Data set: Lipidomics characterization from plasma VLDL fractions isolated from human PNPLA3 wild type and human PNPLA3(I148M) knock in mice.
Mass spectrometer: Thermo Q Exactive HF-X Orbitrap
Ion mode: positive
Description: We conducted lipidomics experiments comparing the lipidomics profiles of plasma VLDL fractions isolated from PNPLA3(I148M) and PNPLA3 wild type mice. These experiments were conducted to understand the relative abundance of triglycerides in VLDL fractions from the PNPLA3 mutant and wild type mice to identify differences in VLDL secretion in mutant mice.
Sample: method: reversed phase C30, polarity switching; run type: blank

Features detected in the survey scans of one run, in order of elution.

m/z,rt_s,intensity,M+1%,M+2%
253.1772,547,8.4e4,-,-
271.1879,547,7.8e4,-,-
381.3403,548,1.0e5,-,-
432.2383,548,8.6e4,-,-
230.1751,549,8.6e4,-,-
363.1543,549,7.4e4,-,-
221.1535,549,6.9e4,-,-
804.6046,549,6.7e4,-,-
221.1011,550,8.6e4,-,-
364.3054,551,9.7e4,-,-
287.1827,551,7.6e4,-,-
249.1341,551,7.2e4,-,-
295.1512,551,6.5e4,-,-
266.2226,552,7.7e4,-,-
462.1465,554,9.2e4,-,-
225.1604,554,7.1e4,-,-
296.2073,554,6.4e4,-,-
335.2191,554,1.0e5,-,-
267.1439,554,7.9e4,-,-
241.1546,554,7.7e4,-,-
398.3629,554,6.4e4,-,-
215.1388,555,9.1e4,-,-
216.1595,555,7.4e4,-,-
340.3321,556,8.5e4,-,-
235.1184,556,7.3e4,-,-
337.1981,556,7.1e4,-,-
273.1560,556,6.7e4,-,-
207.1492,557,8.3e4,-,-
210.0857,557,7.7e4,-,-
510.4028,557,7.3e4,-,-
356.2852,558,8.6e4,-,-
725.6881,558,8.0e4,-,-
292.0142,558,7.8e4,-,-
297.2406,558,6.8e4,-,-
321.2398,558,6.6e4,-,-
365.1925,558,6.5e4,-,-
457.3499,558,6.5e4,-,-
208.1697,559,8.2e4,-,-
225.2073,559,7.2e4,-,-
264.1810,559,6.6e4,-,-
